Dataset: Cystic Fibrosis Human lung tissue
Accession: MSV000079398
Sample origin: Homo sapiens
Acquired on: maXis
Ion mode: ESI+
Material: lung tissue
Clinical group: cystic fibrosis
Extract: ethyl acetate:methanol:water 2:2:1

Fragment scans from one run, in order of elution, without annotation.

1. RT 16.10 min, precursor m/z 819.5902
146.9812 [10]  184.0730 [100]  185.0782 [9]  621.4899 [6]  622.4911 [5]  647.5058 [9]  695.4441 [6]  746.4796 [6]  754.5381 [7]  759.5093 [5]  771.4959 [6]  804.5560 [13]  805.5601 [13]  806.5323 [7]  808.5898 [17]  809.5833 [8]  815.6976 [6]  816.5865 [10]  816.7083 [7]  817.5811 [11]  817.6872 [6]  819.5948 [8]

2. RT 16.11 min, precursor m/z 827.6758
124.9998 [10]  146.9805 [46]  184.0722 [100]  185.0766 [12]  203.1781 [9]  339.2868 [7]  625.5256 [18]  626.5156 [5]  647.4958 [54]  648.5032 [14]  755.5553 [5]  771.4944 [12]  772.5129 [6]  804.5280 [7]  823.6514 [7]  824.5415 [9]  824.6495 [9]  825.6559 [10]  827.6818 [21]

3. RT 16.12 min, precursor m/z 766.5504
146.9811 [27]  164.0040 [5]  166.0626 [5]  184.0725 [100]  185.0735 [17]  186.0754 [5]  523.4714 [6]  579.5202 [5]  599.5025 [5]  600.5083 [5]  621.4808 [5]  627.5273 [5]  628.5275 [5]  703.5716 [5]  706.5350 [13]  725.5634 [7]  728.5166 [27]  729.5138 [11]  732.5487 [7]  754.5428 [13]  762.5931 [9]  764.5045 [6]

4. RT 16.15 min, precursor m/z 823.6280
125.0009 [4]  146.9792 [11]  184.0716 [100]  185.0763 [6]  186.0735 [3]  550.5176 [3]  571.4741 [5]  625.5126 [3]  647.5233 [4]  754.5182 [8]  755.5380 [2]  757.5513 [3]  771.4933 [3]  808.5702 [5]  809.6002 [3]  820.5294 [4]  820.6146 [4]  821.6045 [3]  823.6399 [8]

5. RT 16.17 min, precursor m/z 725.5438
146.9798 [100]  155.1821 [17]  184.0711 [89]  203.1778 [11]  361.2681 [32]  362.2701 [14]  364.2616 [22]  441.2348 [12]  523.4655 [50]  524.4678 [16]  542.4816 [40]  543.4977 [13]  545.4451 [71]  546.4453 [19]  583.5023 [20]  585.5182 [83]  586.5222 [26]  666.4797 [24]  669.4370 [44]  670.4307 [13]  722.5049 [13]  725.5432 [56]

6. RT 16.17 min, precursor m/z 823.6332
124.9973 [9]  146.9815 [18]  184.0709 [100]  185.0748 [3]  549.4817 [5]  550.4781 [3]  551.5030 [4]  571.4627 [6]  695.4398 [3]  754.5275 [11]  755.5272 [3]  756.5300 [5]  805.5682 [3]  808.5729 [8]  809.5627 [4]  810.5804 [5]  820.6165 [9]  821.6046 [9]  823.6437 [8]

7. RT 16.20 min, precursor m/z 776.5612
124.9997 [6]  146.9787 [11]  164.0106 [5]  184.0710 [100]  185.0765 [7]  387.2845 [6]  389.3042 [14]  605.5650 [4]  621.4894 [4]  635.5269 [4]  725.5505 [8]  728.5095 [8]  732.5375 [5]  754.5371 [9]  755.5383 [5]  772.5829 [5]  773.5283 [7]  773.6207 [4]  774.5392 [12]  774.5584 [10]  774.5989 [15]  776.5596 [11]

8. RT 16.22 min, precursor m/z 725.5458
109.0997 [10]  111.1153 [10]  146.9797 [66]  164.0040 [10]  184.0712 [100]  279.2655 [13]  330.2769 [11]  361.2704 [31]  362.2730 [19]  364.2557 [19]  441.2312 [12]  523.4677 [21]  524.4714 [10]  542.4899 [16]  543.4953 [12]  545.4490 [16]  585.5189 [65]  586.5260 [25]  587.5157 [11]  669.4518 [22]  723.4966 [23]  725.5475 [54]

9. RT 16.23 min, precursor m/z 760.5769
124.9977 [4]  184.0712 [100]  185.0733 [7]  758.5609 [14]  760.5765 [18]

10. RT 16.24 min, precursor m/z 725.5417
124.9957 [14]  131.0869 [11]  146.9791 [79]  184.0701 [100]  211.2030 [11]  266.2702 [10]  279.2688 [10]  337.2704 [11]  361.2704 [23]  364.2542 [14]  523.4602 [31]  542.4739 [18]  543.4813 [10]  545.4492 [23]  546.4457 [13]  583.4994 [9]  585.5164 [83]  586.5142 [43]  666.4689 [18]  669.4335 [20]  723.5024 [18]  725.5464 [49]

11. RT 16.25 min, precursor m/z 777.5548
124.9991 [3]  146.9781 [9]  164.0042 [5]  184.0707 [100]  185.0730 [5]  361.2640 [2]  387.2819 [3]  389.3025 [13]  597.4705 [4]  605.5458 [3]  621.4755 [4]  695.4494 [4]  728.5091 [4]  732.4795 [3]  732.5406 [3]  754.5314 [16]  755.5297 [7]  756.5387 [4]  774.5793 [4]  774.6004 [6]  775.5416 [3]  775.6232 [7]

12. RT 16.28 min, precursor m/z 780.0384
124.9982 [3]  146.9801 [4]  184.0722 [100]  185.0748 [4]  389.3027 [2]

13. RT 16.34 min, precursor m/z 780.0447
124.9987 [3]  146.9816 [4]  184.0734 [100]  185.0755 [2]

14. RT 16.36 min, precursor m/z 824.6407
146.9801 [26]  184.0723 [100]  185.0745 [9]  549.4861 [9]  550.4821 [8]  551.4897 [5]  571.4711 [14]  572.4781 [9]  695.4625 [4]  754.5312 [28]  755.5304 [11]  756.5415 [7]  796.5008 [4]  822.5278 [25]  822.6356 [18]  824.6376 [9]

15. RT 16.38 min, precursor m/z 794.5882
124.9986 [3]  146.9796 [8]  184.0714 [100]  185.0729 [8]  542.4908 [2]  605.5462 [15]  606.5472 [16]  607.5472 [3]  608.5427 [3]  652.5399 [3]  653.5395 [3]  728.5111 [4]  729.5116 [2]  733.5568 [3]  754.5353 [4]  780.5521 [8]  781.5466 [3]  782.5663 [4]  791.5548 [4]  792.5831 [11]  794.5916 [11]

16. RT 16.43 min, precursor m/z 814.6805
124.9980 [5]  146.9804 [6]  184.0723 [100]  185.0766 [7]  186.0787 [3]  207.9960 [3]  341.3024 [3]  597.4836 [3]  605.5396 [3]  627.5308 [15]  628.5347 [11]  629.5392 [3]  754.5194 [2]  758.5667 [4]  759.5694 [2]  780.5422 [2]  810.5968 [8]  811.5986 [4]  812.5343 [6]  812.6131 [14]  814.6864 [5]

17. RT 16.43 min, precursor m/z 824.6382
146.9815 [27]  184.0727 [100]  185.0755 [12]  198.9689 [6]  549.4813 [10]  550.4888 [11]  571.4648 [16]  572.4689 [6]  573.4812 [4]  695.4600 [9]  754.5347 [22]  755.5358 [11]  756.5300 [5]  781.5541 [5]  805.5461 [5]  821.5381 [5]  821.5890 [8]  821.6309 [6]  822.5203 [23]  822.6323 [15]

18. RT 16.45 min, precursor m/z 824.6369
124.9972 [7]  146.9794 [22]  184.0713 [100]  185.0727 [15]  549.4847 [6]  550.4757 [4]  571.4645 [12]  695.4501 [8]  754.5377 [32]  755.5485 [10]  780.5433 [11]  820.6293 [6]  821.6379 [8]  822.5320 [28]  822.6294 [21]  824.6479 [14]

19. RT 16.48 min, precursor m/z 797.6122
146.9816 [11]  184.0714 [100]  185.0755 [15]  186.0760 [3]  195.0019 [8]  575.5055 [4]  597.4907 [5]  605.5459 [12]  606.5474 [7]  653.5341 [6]  654.5449 [5]  728.5234 [3]  754.5393 [3]  758.5747 [9]  759.5685 [6]  780.5432 [8]  781.5512 [6]  782.5717 [3]  794.5886 [12]  795.5020 [3]  795.5991 [13]  797.6136 [7]

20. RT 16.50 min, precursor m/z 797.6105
146.9809 [12]  167.9758 [3]  184.0719 [100]  185.0736 [8]  185.1045 [3]  194.9992 [7]  575.4953 [3]  605.5447 [13]  606.5519 [12]  607.5534 [4]  653.5427 [10]  654.5455 [3]  754.5220 [4]  758.5665 [3]  780.5472 [16]  781.5618 [4]  783.5645 [3]  793.5886 [4]  794.5917 [9]  795.5092 [4]  795.5864 [6]  797.6191 [10]

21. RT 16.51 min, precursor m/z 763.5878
184.0729 [100]  185.0750 [14]  186.0762 [4]  759.5718 [31]  760.5753 [25]  761.5825 [10]

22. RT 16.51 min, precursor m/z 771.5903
124.9979 [6]  146.9805 [13]  184.0722 [100]  185.0754 [9]  186.0766 [4]  549.4714 [2]  575.5021 [4]  576.5029 [2]  597.4807 [5]  598.4943 [2]  627.5283 [5]  628.5337 [3]  721.4786 [4]  754.5255 [3]  758.5680 [22]  759.5721 [11]  760.5696 [3]  761.5792 [2]  766.5678 [3]  767.5755 [11]  768.5709 [6]  769.5721 [6]

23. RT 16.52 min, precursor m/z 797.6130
109.0844 [3]  125.0008 [4]  146.9803 [19]  162.9549 [3]  184.0733 [100]  185.0750 [6]  186.0771 [3]  339.2869 [5]  605.5504 [7]  606.5535 [10]  653.5520 [6]  654.5599 [5]  758.5713 [6]  759.5599 [3]  780.5518 [14]  781.5618 [3]  782.5602 [3]  793.5757 [3]  794.5964 [13]  795.5702 [4]  795.6088 [8]  797.6141 [12]

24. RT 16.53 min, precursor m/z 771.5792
124.9974 [4]  146.9818 [14]  184.0732 [100]  185.0756 [10]  575.5042 [5]  576.5138 [3]  597.4859 [5]  598.4888 [4]  627.5422 [5]  628.5412 [6]  631.5637 [4]  721.4786 [3]  722.4937 [3]  754.5365 [5]  755.5428 [4]  758.5728 [21]  759.5756 [22]  760.5773 [7]  766.5718 [4]  767.5775 [10]  768.5726 [8]  769.5727 [8]

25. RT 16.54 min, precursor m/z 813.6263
125.0007 [3]  146.9803 [4]  184.0742 [100]  185.0773 [6]  207.9995 [3]  341.3024 [5]  627.5389 [12]  628.5406 [6]  629.5479 [2]  758.5737 [2]  780.5553 [4]  781.5601 [2]  809.5933 [6]  810.5912 [6]  813.6256 [14]

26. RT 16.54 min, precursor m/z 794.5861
146.9824 [15]  149.1364 [4]  184.0743 [100]  185.0770 [6]  339.2928 [5]  597.4957 [4]  605.5532 [27]  606.5593 [15]  607.5580 [4]  651.5357 [4]  652.5442 [4]  653.5555 [10]  728.5330 [3]  758.5601 [6]  760.5822 [5]  780.5524 [16]  781.5665 [5]  782.5718 [6]  790.5617 [4]  791.5574 [5]  792.5942 [15]  794.5963 [10]

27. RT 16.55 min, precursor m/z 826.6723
124.9997 [10]  146.9810 [28]  184.0742 [100]  185.0820 [7]  647.5078 [8]  754.5411 [9]  755.5417 [9]  780.5549 [14]  781.5651 [6]  804.5394 [6]  808.5864 [8]  822.5411 [6]  822.6053 [7]  822.6428 [12]  823.6399 [13]  824.5381 [7]  824.6360 [6]  826.6754 [24]

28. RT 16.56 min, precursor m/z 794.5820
124.9972 [3]  146.9810 [20]  184.0733 [100]  185.0775 [9]  267.2669 [3]  597.4864 [3]  605.5517 [22]  606.5521 [19]  607.5624 [4]  625.5211 [3]  653.5549 [4]  654.5536 [6]  681.5127 [3]  725.5390 [3]  754.5451 [3]  758.5731 [4]  759.5657 [5]  780.5506 [18]  781.5570 [11]  790.5458 [5]  791.5663 [5]  792.5915 [13]

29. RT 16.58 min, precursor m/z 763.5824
124.9989 [3]  184.0736 [100]  185.0760 [14]  186.0772 [5]  759.5753 [24]  760.5795 [18]  761.5843 [6]

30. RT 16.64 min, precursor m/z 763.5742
124.9981 [4]  184.0721 [100]  185.0743 [12]  186.0754 [3]  759.5682 [21]  760.5746 [17]  761.5759 [7]
